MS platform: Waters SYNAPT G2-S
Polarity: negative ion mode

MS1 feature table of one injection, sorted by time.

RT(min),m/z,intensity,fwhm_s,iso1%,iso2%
9.57,969.552,6.4e2,21,-,-
9.57,830.489,6.1e2,28,-,-
9.57,719.526,5.9e2,11,-,-
9.57,737.351,4.5e2,13,-,-
9.57,841.505,4.3e2,10,-,-
9.57,141.924,3.8e2,16,-,-
9.58,664.194,2.0e3,5,-,-
9.58,771.391,1.5e3,26,-,-
9.58,674.352,8.6e2,8,-,-
9.58,867.458,5.9e2,11,-,-
9.58,967.479,4.8e2,6,-,-
9.60,216.854,1.7e3,65,-,-
9.60,489.277,1.4e3,7,-,-
9.60,271.228,1.4e3,7,-,-
9.60,385.199,9.0e2,7,-,-
9.60,961.476,6.0e2,10,-,-
9.60,891.480,6.0e2,26,-,-
9.60,769.493,5.9e2,11,-,-
9.60,878.587,5.5e2,42,-,-
9.60,168.990,4.1e2,13,-,-
9.60,832.536,3.6e2,14,-,-
9.62,701.351,2.4e3,19,43,15
9.62,640.195,2.3e3,4,-,-
9.62,493.293,1.4e3,10,-,-
9.62,417.219,6.9e2,13,-,-
9.62,469.309,6.2e2,18,-,-
9.62,894.577,4.4e2,5,-,-
9.62,922.498,4.4e2,15,-,-
9.63,828.481,7.8e2,42,52,-
9.63,715.569,6.2e2,9,-,-
9.63,784.514,5.4e2,13,-,-
9.65,667.306,2.8e3,10,46,-
9.65,632.319,2.6e3,5,-,-
9.65,810.536,2.5e3,6,-,-
9.65,699.244,2.5e3,9,39,-
9.65,824.547,2.2e3,5,46,-
9.65,742.387,5.4e2,10,-,-
9.67,468.306,2.7e3,93,-,-
9.67,572.297,1.9e3,4,-,-
9.67,469.285,1.6e3,6,-,-
9.67,739.237,1.1e3,9,-,-
9.67,779.397,9.1e2,32,50,-
9.67,869.519,8.0e2,15,-,-
9.67,445.134,5.6e2,8,-,-
9.67,794.502,5.6e2,13,-,-
9.69,715.366,2.3e3,20,46,-
9.69,624.203,1.9e3,5,-,-
9.69,608.320,1.0e3,9,-,-
9.69,341.197,7.3e2,11,-,-
9.69,801.559,5.7e2,12,-,-
9.69,724.404,5.3e2,16,-,-
9.69,765.343,5.2e2,21,-,-
9.70,927.522,1.2e3,25,66,-
9.70,837.549,7.6e2,7,-,-
9.70,777.557,7.5e2,31,-,-
9.70,706.393,6.5e2,23,-,-
9.70,331.264,6.3e2,19,-,-
9.70,903.487,4.8e2,10,-,-
9.70,743.396,4.6e2,23,-,-
9.70,422.229,4.5e2,13,-,-
9.73,423.288,2.8e3,63,-,-
9.73,373.203,1.4e3,12,-,-
9.73,709.356,1.0e3,16,58,-
9.73,741.383,9.1e2,38,-,-
9.73,921.497,7.6e2,51,-,-
9.73,817.518,6.8e2,10,-,-
9.73,781.412,6.7e2,24,-,-
9.73,663.290,6.7e2,40,-,-
9.73,425.090,6.3e2,11,-,-
9.73,841.444,5.9e2,13,-,-
9.73,875.562,3.7e2,9,-,-
9.73,405.140,3.7e2,10,-,-
9.75,568.266,1.9e3,5,-,-
9.75,808.537,6.0e2,7,-,-
9.75,199.851,5.4e2,38,-,-
9.75,814.533,4.4e2,14,-,-
9.75,797.281,4.2e2,8,-,-
9.77,870.547,1.2e3,19,-,-
9.77,568.334,1.0e3,20,-,-
9.77,866.467,6.9e2,6,-,-
9.77,851.475,5.2e2,18,-,-
9.78,626.219,1.8e3,5,29,-
9.78,329.248,1.3e3,6,-,-
9.78,594.280,1.1e3,8,45,-
9.78,811.529,9.0e2,84,-,-
9.78,813.551,6.6e2,12,-,-
9.78,694.474,5.9e2,8,-,-
9.78,909.559,4.5e2,6,-,-
9.80,614.333,2.5e3,3,-,-
9.80,711.371,7.9e2,39,-,-
9.80,793.500,7.2e2,35,-,-
9.80,845.529,6.7e2,14,-,-
9.80,878.588,4.8e2,10,-,-
9.80,548.296,4.6e2,6,-,-
9.80,905.509,4.5e2,16,-,-
9.80,818.570,4.2e2,12,-,-
9.80,939.502,3.8e2,6,-,-
9.82,814.557,2.2e3,3,-,-
9.82,554.323,1.8e3,4,-,-
9.82,817.504,1.1e3,18,-,-
